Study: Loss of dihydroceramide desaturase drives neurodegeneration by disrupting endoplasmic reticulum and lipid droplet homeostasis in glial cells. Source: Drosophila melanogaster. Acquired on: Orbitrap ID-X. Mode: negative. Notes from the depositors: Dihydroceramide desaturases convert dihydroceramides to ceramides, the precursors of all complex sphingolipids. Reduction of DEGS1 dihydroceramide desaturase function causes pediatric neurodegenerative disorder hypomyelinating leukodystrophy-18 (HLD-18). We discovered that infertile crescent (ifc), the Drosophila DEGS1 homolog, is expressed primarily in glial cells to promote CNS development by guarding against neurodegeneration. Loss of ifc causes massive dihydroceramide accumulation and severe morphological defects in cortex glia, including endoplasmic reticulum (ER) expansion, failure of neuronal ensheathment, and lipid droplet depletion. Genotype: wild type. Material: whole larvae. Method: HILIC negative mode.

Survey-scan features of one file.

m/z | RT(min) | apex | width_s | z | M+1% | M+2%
179.056 | 6.90 | 1.1e5 | 10 | - | - | -
135.045 | 6.90 | 5.9e4 | 58 | - | - | -
98.025 | 6.90 | 4.8e4 | 30 | - | - | -
121.041 | 6.90 | 4.0e4 | 21 | - | - | -
108.020 | 6.90 | 1.6e4 | 3 | - | - | -
743.249 | 6.90 | 7.0e4 | 3 | - | - | -
676.178 | 6.90 | 3.9e4 | 6 | 1 | 54 | -
726.234 | 6.90 | 3.8e4 | 4 | - | - | -
157.123 | 6.90 | 2.2e4 | 21 | - | - | -
95.025 | 6.90 | 2.1e4 | 4 | - | - | -
127.051 | 6.90 | 1.7e4 | 30 | - | - | -
89.024 | 6.91 | 1.7e5 | 3 | - | - | -
281.249 | 6.91 | 4.1e4 | 36 | 1 | 22 | -
705.208 | 6.91 | 2.8e4 | 3 | - | - | -
203.067 | 6.91 | 2.4e4 | 9 | - | - | -
732.215 | 6.91 | 2.3e4 | 3 | - | - | -
113.024 | 6.91 | 2.3e4 | 7 | - | - | -
75.009 | 6.91 | 1.8e4 | 2 | - | - | -
104.035 | 6.91 | 1.7e4 | 7 | - | - | -
441.091 | 6.91 | 1.6e4 | 2 | - | - | -
142.051 | 6.91 | 1.6e4 | 4 | - | - | -
115.076 | 6.91 | 1.5e4 | 4 | - | - | -
91.022 | 6.92 | 1.3e5 | 15 | - | - | -
112.052 | 6.92 | 7.7e4 | 19 | - | - | -
202.057 | 6.92 | 5.5e4 | 3 | - | - | -
164.072 | 6.92 | 3.0e4 | 38 | - | - | -
146.046 | 6.92 | 1.9e4 | 4 | - | - | -
664.161 | 6.92 | 1.3e4 | 6 | - | - | -
824.247 | 6.93 | 1.2e5 | 6 | - | - | -
141.021 | 6.93 | 6.6e4 | 4 | - | - | -
483.132 | 6.93 | 4.4e4 | 8 | - | - | -
202.052 | 6.93 | 2.4e4 | 3 | - | - | -
125.899 | 6.93 | 1.5e4 | 21 | - | - | -
622.220 | 6.93 | 6.5e4 | 4 | 1 | 43 | -
114.056 | 6.95 | 1.8e5 | 8 | - | - | -
130.087 | 6.95 | 1.3e5 | 22 | 1 | 7 | -
202.072 | 6.95 | 8.5e4 | 5 | - | - | -
322.044 | 6.96 | 1.2e5 | 8 | 1 | 11 | -
202.072 | 6.96 | 6.8e4 | 3 | - | - | -
363.090 | 6.96 | 5.1e4 | 14 | - | - | -
119.025 | 6.96 | 5.0e4 | 33 | - | - | -
167.036 | 6.96 | 1.2e4 | 22 | - | - | -
83.025 | 6.97 | 6.8e4 | 17 | - | - | -
622.221 | 6.97 | 5.7e4 | 7 | - | - | -
123.902 | 6.97 | 4.6e4 | 16 | - | - | -
71.014 | 6.97 | 2.8e4 | 4 | - | - | -
110.940 | 6.98 | 1.4e4 | 32 | - | - | -
178.072 | 6.98 | 1.3e4 | 4 | - | - | -
976.238 | 6.98 | 1.2e4 | 2 | - | - | -
89.024 | 6.99 | 1.7e5 | 44 | - | - | -
78.959 | 6.99 | 1.7e5 | 3 | - | - | -
145.062 | 6.99 | 1.4e5 | 2 | - | - | -
214.049 | 6.99 | 1.0e5 | 2 | - | - | -
141.021 | 6.99 | 8.8e4 | 7 | - | - | -
146.046 | 6.99 | 6.8e4 | 2 | - | - | -
171.006 | 6.99 | 6.6e4 | 2 | - | - | -
154.062 | 6.99 | 6.0e4 | 2 | - | - | -
129.019 | 6.99 | 5.4e4 | 2 | - | - | -
90.010 | 6.99 | 4.9e4 | 12 | - | - | -
116.072 | 6.99 | 4.6e4 | 9 | - | - | -
101.024 | 6.99 | 3.8e4 | 14 | - | - | -
133.011 | 6.99 | 3.2e4 | 3 | - | - | -
306.077 | 6.99 | 1.5e4 | 3 | - | - | -
130.931 | 6.99 | 1.4e4 | 12 | - | - | -
202.063 | 6.99 | 1.4e4 | 5 | - | - | -
115.004 | 7.00 | 1.8e5 | 6 | - | - | -
134.018 | 7.00 | 1.1e5 | 5 | - | - | -
74.025 | 7.00 | 6.3e4 | 23 | - | - | -
258.039 | 7.01 | 3.4e4 | 9 | - | - | -
99.020 | 7.02 | 7.9e4 | 19 | - | - | -
91.030 | 7.02 | 5.6e4 | 3 | - | - | -
119.025 | 7.02 | 4.9e4 | 10 | - | - | -
166.054 | 7.02 | 2.5e4 | 10 | - | - | -
157.052 | 7.02 | 2.2e4 | 6 | - | - | -
94.013 | 7.03 | 1.8e4 | 13 | - | - | -
91.022 | 7.04 | 1.3e5 | 5 | - | - | -
97.041 | 7.05 | 5.0e4 | 6 | - | - | -
439.086 | 7.05 | 4.6e4 | 5 | - | - | -
684.230 | 7.05 | 3.0e4 | 4 | - | - | -
103.040 | 7.06 | 3.6e4 | 3 | - | - | -
427.026 | 7.06 | 3.2e4 | 7 | - | - | -
189.052 | 7.06 | 1.7e4 | 8 | - | - | -
943.254 | 7.06 | 1.2e4 | 6 | 1 | 39 | -
128.035 | 7.07 | 1.7e5 | 17 | - | - | -
115.004 | 7.07 | 1.1e5 | 5 | - | - | -
601.139 | 7.07 | 1.0e5 | 8 | 1 | 21 | 8
74.025 | 7.07 | 5.9e4 | 2 | - | - | -
134.047 | 7.07 | 4.4e4 | 17 | - | - | -
180.067 | 7.08 | 1.7e5 | 2 | 1 | 10 | -
91.022 | 7.08 | 1.2e5 | 2 | - | - | -
78.959 | 7.08 | 9.9e4 | 9 | - | - | -
167.021 | 7.08 | 7.4e4 | 2 | - | - | -
99.020 | 7.08 | 7.3e4 | 5 | - | - | -
421.075 | 7.08 | 6.0e4 | 6 | 1 | 13 | -
91.030 | 7.08 | 5.9e4 | 4 | - | - | -
112.052 | 7.08 | 5.8e4 | 8 | - | - | -
768.139 | 7.08 | 2.9e4 | 5 | 1 | 24 | -
171.006 | 7.08 | 1.5e4 | 3 | - | - | -
147.030 | 7.09 | 1.0e5 | 3 | - | - | -
346.055 | 7.09 | 3.3e4 | 7 | 1 | 12 | -
145.062 | 7.09 | 3.1e4 | 4 | - | - | -
92.025 | 7.09 | 2.6e4 | 9 | - | - | -
519.052 | 7.09 | 2.3e4 | 3 | - | - | -
943.259 | 7.10 | 1.3e4 | 3 | - | - | -
130.041 | 7.11 | 1.8e4 | 6 | - | - | -
91.022 | 7.13 | 1.3e5 | 3 | - | - | -
74.025 | 7.13 | 5.9e4 | 10 | - | - | -
161.046 | 7.13 | 8.2e4 | 3 | - | - | -
261.038 | 7.14 | 1.8e4 | 7 | - | - | -
157.052 | 7.15 | 2.2e4 | 6 | - | - | -
130.041 | 7.16 | 1.7e4 | 6 | - | - | -
91.030 | 7.17 | 5.7e4 | 9 | - | - | -
159.031 | 7.17 | 1.9e4 | 17 | - | - | -
93.001 | 7.17 | 2.7e4 | 28 | - | - | -
145.062 | 7.17 | 2.3e4 | 4 | - | - | -
146.046 | 7.17 | 1.8e4 | 3 | - | - | -
114.020 | 7.17 | 1.4e4 | 44 | - | - | -
141.021 | 7.18 | 6.4e4 | 11 | - | - | -
90.010 | 7.18 | 4.7e4 | 32 | - | - | -
166.054 | 7.18 | 2.5e4 | 11 | - | - | -
161.046 | 7.19 | 1.4e5 | 4 | - | - | -
92.025 | 7.20 | 2.6e4 | 8 | - | - | -
117.020 | 7.21 | 2.2e4 | 3 | - | - | -
116.072 | 7.22 | 3.3e4 | 5 | - | - | -
601.140 | 7.22 | 3.0e4 | 4 | 1 | 19 | -
161.046 | 7.23 | 1.5e5 | 4 | - | - | -
167.021 | 7.23 | 1.6e4 | 2 | - | - | -
130.087 | 7.23 | 8.2e4 | 24 | - | - | -
85.030 | 7.24 | 1.8e4 | 5 | - | - | -
88.040 | 7.27 | 1.8e5 | 2 | - | - | -
519.052 | 7.27 | 3.8e4 | 3 | - | - | -
549.062 | 7.27 | 3.5e4 | 7 | 1 | 14 | -
763.193 | 7.27 | 1.6e4 | 8 | - | - | -
99.020 | 7.28 | 7.9e4 | 11 | - | - | -
549.065 | 7.28 | 3.1e4 | 6 | 1 | 16 | -
78.959 | 7.28 | 2.8e4 | 7 | - | - | -
85.030 | 7.28 | 2.6e4 | 2 | - | - | -
445.053 | 7.29 | 7.0e4 | 8 | - | - | -
97.041 | 7.29 | 4.7e4 | 5 | - | - | -
199.001 | 7.29 | 2.4e4 | 8 | - | - | -
114.936 | 7.29 | 1.3e4 | 5 | - | - | -
519.053 | 7.29 | 4.3e4 | 6 | 1 | 13 | 5
111.009 | 7.29 | 2.3e4 | 5 | - | - | -
274.141 | 7.29 | 1.8e4 | 7 | 1 | 14 | -
426.023 | 7.29 | 1.6e4 | 3 | - | - | -
116.072 | 7.30 | 3.3e4 | 8 | 1 | 8 | -
130.041 | 7.30 | 1.6e4 | 6 | - | - | -
129.019 | 7.31 | 9.5e4 | 10 | - | - | -
93.001 | 7.31 | 2.7e4 | 3 | - | - | -
116.929 | 7.31 | 2.2e4 | 25 | - | - | -
175.036 | 7.31 | 1.5e4 | 8 | - | - | -
101.024 | 7.32 | 3.1e4 | 10 | - | - | -
99.020 | 7.33 | 6.9e4 | 4 | - | - | -
85.030 | 7.33 | 2.7e4 | 4 | - | - | -
519.054 | 7.34 | 1.7e4 | 3 | - | - | -
319.043 | 7.34 | 1.6e4 | 19 | - | - | -
130.041 | 7.34 | 1.3e4 | 2 | - | - | -
260.125 | 7.35 | 1.4e5 | 7 | 1 | 12 | -
221.060 | 7.35 | 2.8e4 | 8 | 1 | 8 | -
526.119 | 7.35 | 2.2e4 | 6 | 1 | 19 | -
763.194 | 7.35 | 1.4e4 | 7 | 1 | 27 | -
103.040 | 7.35 | 3.7e4 | 26 | - | - | -
85.030 | 7.35 | 2.5e4 | 3 | - | - | -
159.031 | 7.35 | 1.6e4 | 5 | - | - | -
114.936 | 7.35 | 1.2e4 | 4 | - | - | -
157.052 | 7.36 | 2.1e4 | 11 | - | - | -
96.960 | 7.37 | 2.3e4 | 10 | - | - | -
770.253 | 7.38 | 1.4e4 | 7 | 1 | 42 | -
533.184 | 7.38 | 1.3e4 | 6 | 1 | 20 | -
504.165 | 7.39 | 3.8e4 | 8 | - | - | -
91.030 | 7.40 | 5.5e4 | 10 | - | - | -
770.260 | 7.40 | 1.2e4 | 7 | 1 | 49 | -
565.047 | 7.42 | 6.9e4 | 7 | 1 | 14 | -
112.052 | 7.42 | 5.1e4 | 8 | - | - | -
98.025 | 7.42 | 4.0e4 | 3 | - | - | -
117.020 | 7.42 | 2.1e4 | 3 | - | - | -
315.066 | 7.42 | 1.4e4 | 10 | 1 | 19 | -
114.936 | 7.43 | 1.2e4 | 5 | - | - | -
134.047 | 7.43 | 4.9e4 | 8 | - | - | -
363.053 | 7.43 | 2.1e4 | 8 | - | - | -
112.986 | 7.43 | 1.9e4 | 11 | - | - | -
180.522 | 7.43 | 1.2e4 | 5 | - | - | -
88.041 | 7.44 | 1.4e5 | 3 | - | - | -
159.031 | 7.45 | 1.7e4 | 3 | - | - | -
172.063 | 7.47 | 1.4e4 | 45 | - | - | -
184.002 | 7.48 | 1.2e4 | 8 | - | - | -
116.035 | 7.49 | 2.6e4 | 46 | - | - | -
130.041 | 7.49 | 1.5e4 | 3 | - | - | -
217.119 | 7.50 | 9.7e4 | 8 | 1 | 9 | -
134.047 | 7.50 | 4.9e4 | 5 | - | - | -
157.052 | 7.50 | 2.1e4 | 4 | - | - | -
167.021 | 7.50 | 1.4e4 | 2 | - | - | -
289.115 | 7.51 | 1.8e5 | 7 | 1 | 9 | 1
271.105 | 7.51 | 2.4e4 | 7 | 1 | 11 | -
235.076 | 7.51 | 1.9e4 | 8 | 1 | 12 | -
98.025 | 7.52 | 3.8e4 | 7 | - | - | -
93.001 | 7.52 | 2.8e4 | 5 | 1 | 10 | -
98.025 | 7.55 | 3.7e4 | 2 | - | - | -
96.970 | 7.56 | 1.0e5 | 3 | - | - | -
91.030 | 7.56 | 5.6e4 | 7 | - | - | -
96.970 | 7.57 | 1.8e5 | 2 | - | - | -
88.040 | 7.57 | 1.4e5 | 3 | - | - | -
99.020 | 7.57 | 6.1e4 | 2 | - | - | -
91.022 | 7.58 | 1.2e5 | 2 | - | - | -
78.959 | 7.58 | 3.7e4 | 3 | - | - | -
112.052 | 7.60 | 6.0e4 | 15 | - | - | -
92.025 | 7.61 | 3.2e4 | 28 | - | - | -
129.513 | 7.61 | 2.2e4 | 1 | - | - | -
160.962 | 7.61 | 1.4e4 | 8 | - | - | -
118.041 | 7.61 | 1.3e4 | 40 | - | - | -
82.030 | 7.62 | 2.8e4 | 40 | - | - | -
142.041 | 7.62 | 1.2e4 | 39 | - | - | -
763.192 | 7.62 | 2.8e4 | 6 | - | - | -
421.075 | 7.62 | 2.6e4 | 4 | - | - | -
356.989 | 7.63 | 9.7e4 | 5 | - | - | -
203.020 | 7.63 | 8.4e4 | 8 | - | - | -
173.489 | 7.63 | 8.1e4 | 4 | - | - | -
141.021 | 7.63 | 7.5e4 | 6 | - | - | -
779.084 | 7.63 | 5.7e4 | 4 | - | - | -
113.036 | 7.63 | 4.4e4 | 40 | - | - | -
955.924 | 7.63 | 4.0e4 | 4 | - | - | -
157.052 | 7.63 | 3.2e4 | 7 | - | - | -
666.219 | 7.63 | 2.8e4 | 4 | - | - | -
317.146 | 7.63 | 2.8e4 | 5 | - | - | -
168.991 | 7.63 | 2.3e4 | 5 | - | - | -
283.264 | 7.64 | 1.3e5 | 9 | - | - | -
199.002 | 7.64 | 1.3e5 | 5 | - | - | -
956.472 | 7.64 | 3.5e4 | 5 | - | - | -
138.031 | 7.64 | 1.8e4 | 50 | - | - | -
201.658 | 7.64 | 1.6e4 | 2 | - | - | -
181.052 | 7.64 | 1.5e4 | 19 | - | - | -
178.051 | 7.64 | 1.8e5 | 109 | 1 | 12 | -
202.088 | 7.64 | 1.7e5 | 3 | - | - | -
255.233 | 7.64 | 1.4e5 | 72 | 1 | 22 | -
202.066 | 7.64 | 1.2e5 | 4 | - | - | -
202.089 | 7.64 | 1.0e5 | 2 | - | - | -
99.020 | 7.64 | 9.8e4 | 8 | - | - | -
130.087 | 7.64 | 9.4e4 | 10 | - | - | -
202.064 | 7.64 | 8.1e4 | 3 | - | - | -
97.041 | 7.64 | 7.7e4 | 16 | - | - | -
955.650 | 7.64 | 7.4e4 | 3 | - | - | -
202.053 | 7.64 | 7.3e4 | 3 | - | - | -
780.093 | 7.64 | 7.0e4 | 4 | - | - | -
201.071 | 7.64 | 6.9e4 | 2 | - | - | -
103.040 | 7.64 | 6.7e4 | 37 | - | - | -
955.835 | 7.64 | 5.8e4 | 5 | - | - | -
259.015 | 7.64 | 5.4e4 | 5 | - | - | -
425.081 | 7.64 | 4.9e4 | 3 | - | - | -
116.025 | 7.64 | 3.1e4 | 59 | - | - | -
130.041 | 7.64 | 2.9e4 | 10 | - | - | -
78.958 | 7.64 | 2.8e4 | 2 | - | - | -
133.041 | 7.64 | 2.5e4 | 4 | - | - | -
100.986 | 7.64 | 2.3e4 | 44 | - | - | -
542.046 | 7.64 | 2.1e4 | 5 | - | - | -
102.056 | 7.64 | 2.1e4 | 57 | - | - | -
106.041 | 7.64 | 2.0e4 | 6 | - | - | -
98.956 | 7.64 | 1.9e4 | 13 | - | - | -
78.960 | 7.64 | 1.8e4 | 2 | - | - | -
96.009 | 7.64 | 1.8e4 | 4 | - | - | -
150.056 | 7.64 | 1.7e4 | 3 | - | - | -
165.067 | 7.64 | 1.5e4 | 5 | - | - | -
202.068 | 7.65 | 1.4e5 | 3 | - | - | -
202.058 | 7.65 | 1.4e5 | 3 | - | - | -
202.062 | 7.65 | 9.6e4 | 3 | - | - | -
173.488 | 7.65 | 9.6e4 | 4 | - | - | -
91.030 | 7.65 | 6.8e4 | 5 | - | - | -
119.025 | 7.65 | 6.2e4 | 21 | - | - | -
123.902 | 7.65 | 4.5e4 | 21 | - | - | -
116.072 | 7.65 | 4.3e4 | 22 | - | - | -
121.041 | 7.65 | 4.1e4 | 22 | - | - | -
166.054 | 7.65 | 3.7e4 | 4 | - | - | -
764.202 | 7.65 | 3.2e4 | 6 | - | - | -
132.020 | 7.65 | 2.7e4 | 8 | - | - | -
125.900 | 7.65 | 2.4e4 | 6 | - | - | -
134.061 | 7.65 | 2.2e4 | 7 | - | - | -
279.233 | 7.65 | 1.7e4 | 9 | - | - | -
110.025 | 7.65 | 1.7e4 | 3 | - | - | -
114.936 | 7.65 | 1.7e4 | 30 | - | - | -
96.977 | 7.65 | 1.6e4 | 11 | - | - | -
125.036 | 7.65 | 1.5e4 | 5 | - | - | -
227.202 | 7.66 | 7.5e4 | 14 | - | - | -
98.025 | 7.66 | 6.3e4 | 13 | - | - | -
83.025 | 7.66 | 6.0e4 | 10 | - | - | -
90.010 | 7.66 | 5.5e4 | 11 | - | - | -
112.986 | 7.66 | 4.0e4 | 10 | - | - | -
225.186 | 7.66 | 3.5e4 | 20 | - | - | -
118.051 | 7.66 | 3.4e4 | 67 | - | - | -
284.268 | 7.66 | 2.7e4 | 8 | - | - | -
111.020 | 7.66 | 2.5e4 | 94 | - | - | -
107.050 | 7.66 | 2.1e4 | 19 | - | - | -
87.009 | 7.66 | 1.9e4 | 29 | - | - | -
158.036 | 7.66 | 1.4e4 | 27 | - | - | -
956.109 | 7.67 | 4.9e4 | 4 | - | - | -
117.019 | 7.67 | 3.1e4 | 22 | - | - | -
109.041 | 7.67 | 1.7e4 | 16 | - | - | -
144.020 | 7.67 | 1.6e4 | 6 | - | - | -
781.104 | 7.67 | 1.3e5 | 4 | - | - | -
181.070 | 7.67 | 1.2e5 | 7 | - | - | -
523.079 | 7.67 | 5.7e4 | 8 | - | - | -
543.057 | 7.67 | 2.5e4 | 5 | - | - | -
783.117 | 7.68 | 5.6e4 | 6 | 1 | 28 | -
130.014 | 7.68 | 4.8e4 | 9 | - | - | -
163.040 | 7.68 | 3.2e4 | 9 | - | - | -
119.050 | 7.68 | 2.9e4 | 10 | - | - | -
781.609 | 7.68 | 2.2e4 | 2 | - | - | -
926.257 | 7.69 | 2.2e4 | 13 | - | - | -
259.031 | 7.70 | 1.3e4 | 3 | - | - | -
782.114 | 7.71 | 1.6e5 | 7 | - | - | -
912.634 | 7.71 | 2.1e4 | 8 | - | - | -
260.017 | 7.71 | 1.7e4 | 6 | - | - | -
99.020 | 7.72 | 6.7e4 | 2 | - | - | -
134.047 | 7.72 | 2.7e4 | 10 | - | - | -
260.045 | 7.72 | 2.1e4 | 7 | - | - | -
260.042 | 7.73 | 6.7e4 | 8 | - | - | -
99.020 | 7.73 | 6.6e4 | 5 | - | - | -
78.960 | 7.74 | 1.2e4 | 4 | - | - | -
783.120 | 7.75 | 4.1e4 | 3 | - | - | -
543.057 | 7.75 | 2.3e4 | 5 | - | - | -
89.024 | 7.76 | 1.2e5 | 185 | - | - | -
260.042 | 7.76 | 6.3e4 | 3 | - | - | -
112.052 | 7.76 | 5.3e4 | 4 | - | - | -
282.015 | 7.76 | 9.9e4 | 11 | - | - | -
205.035 | 7.76 | 9.6e4 | 9 | 1 | 7 | -
91.030 | 7.76 | 4.8e4 | 2 | 1 | 9 | -
202.072 | 7.76 | 3.6e4 | 4 | - | - | -
260.048 | 7.76 | 1.5e4 | 8 | - | - | -
136.077 | 7.76 | 1.2e4 | 10 | - | - | -
114.056 | 7.78 | 1.1e5 | 3 | - | - | -
96.970 | 7.78 | 6.5e4 | 4 | - | - | -
161.045 | 7.78 | 1.4e4 | 14 | - | - | -
99.020 | 7.79 | 6.4e4 | 5 | - | - | -
358.000 | 7.79 | 4.6e4 | 15 | 1 | 11 | -
125.024 | 7.79 | 1.7e4 | 27 | - | - | -
116.072 | 7.81 | 3.1e4 | 5 | - | - | -
88.988 | 7.83 | 3.9e4 | 6 | - | - | -
157.052 | 7.84 | 1.8e4 | 7 | - | - | -
87.009 | 7.84 | 1.6e4 | 14 | - | - | -
91.030 | 7.85 | 5.0e4 | 5 | - | - | -
665.216 | 7.86 | 1.4e5 | 9 | 1 | 23 | 6
98.956 | 7.86 | 3.0e4 | 6 | - | - | -
356.989 | 7.86 | 1.4e4 | 7 | - | - | -
116.072 | 7.87 | 2.4e4 | 4 | - | - | -
194.928 | 7.87 | 1.5e4 | 8 | - | - | -
88.988 | 7.88 | 4.2e4 | 6 | - | - | -
98.956 | 7.89 | 2.8e4 | 6 | - | - | -
203.104 | 7.91 | 1.1e5 | 8 | 1 | 7 | -
184.986 | 7.91 | 5.0e4 | 9 | 1 | 4 | -
421.075 | 7.92 | 8.3e4 | 7 | 1 | 13 | 3
505.989 | 7.92 | 1.8e4 | 11 | 1 | 12 | -
666.220 | 7.93 | 1.5e4 | 5 | - | - | -
157.052 | 7.95 | 1.7e4 | 3 | - | - | -
101.024 | 7.96 | 1.6e4 | 5 | - | - | -
505.990 | 7.96 | 1.5e4 | 8 | - | - | -
98.025 | 7.97 | 3.1e4 | 9 | - | - | -
116.072 | 7.97 | 2.9e4 | 4 | - | - | -
88.988 | 8.00 | 3.1e4 | 8 | - | - | -
130.041 | 8.02 | 1.4e4 | 3 | - | - | -
128.035 | 8.04 | 1.6e5 | 17 | - | - | -
91.022 | 8.04 | 1.3e5 | 25 | - | - | -
130.087 | 8.04 | 8.5e4 | 15 | - | - | -
97.041 | 8.04 | 6.3e4 | 4 | - | - | -
112.052 | 8.04 | 6.1e4 | 22 | 1 | 5 | -
91.030 | 8.04 | 5.7e4 | 16 | - | - | -
135.045 | 8.04 | 5.3e4 | 22 | - | - | -
74.025 | 8.04 | 4.9e4 | 18 | - | - | -
90.010 | 8.04 | 4.4e4 | 30 | - | - | -
133.014 | 8.04 | 3.3e4 | 9 | - | - | -
174.957 | 8.04 | 3.0e4 | 11 | - | - | -
121.041 | 8.04 | 2.9e4 | 51 | 1 | 9 | -
134.047 | 8.04 | 2.7e4 | 28 | 1 | 7 | -
159.031 | 8.04 | 2.5e4 | 7 | 1 | 8 | -
303.039 | 8.04 | 2.5e4 | 6 | 1 | 10 | -
275.089 | 8.04 | 2.3e4 | 5 | - | - | -
123.902 | 8.04 | 2.3e4 | 26 | - | - | -
132.020 | 8.04 | 2.2e4 | 56 | - | - | -
112.986 | 8.04 | 2.1e4 | 20 | - | - | -
742.070 | 8.04 | 2.0e4 | 4 | 1 | 25 | -
521.166 | 8.04 | 1.2e4 | 4 | 1 | 18 | -
99.020 | 8.05 | 7.8e4 | 21 | 1 | 4 | -
141.021 | 8.05 | 6.9e4 | 28 | - | - | -
119.025 | 8.05 | 4.4e4 | 5 | - | - | -
113.036 | 8.05 | 3.4e4 | 23 | 1 | 7 | 6
116.072 | 8.05 | 3.3e4 | 7 | - | - | -
145.098 | 8.05 | 2.5e4 | 8 | 1 | 7 | -
157.052 | 8.05 | 2.4e4 | 7 | 1 | 11 | 12
100.986 | 8.05 | 2.4e4 | 22 | - | - | -
130.041 | 8.05 | 1.8e4 | 11 | 1 | 11 | -
114.020 | 8.05 | 1.8e4 | 25 | - | - | -
198.125 | 8.05 | 1.7e4 | 6 | - | - | -
521.258 | 8.05 | 1.6e4 | 5 | 1 | 30 | -
108.020 | 8.05 | 1.2e4 | 32 | - | - | -
83.025 | 8.06 | 5.7e4 | 24 | - | - | -
98.025 | 8.06 | 4.4e4 | 6 | - | - | -
92.025 | 8.06 | 2.6e4 | 12 | - | - | -
114.936 | 8.06 | 1.4e4 | 5 | - | - | -
130.087 | 8.07 | 6.8e4 | 5 | - | - | -
97.041 | 8.08 | 5.5e4 | 10 | - | - | -
116.929 | 8.09 | 2.5e4 | 9 | - | - | -
282.107 | 8.09 | 2.3e4 | 8 | 1 | 12 | -
159.031 | 8.09 | 2.1e4 | 5 | - | - | -
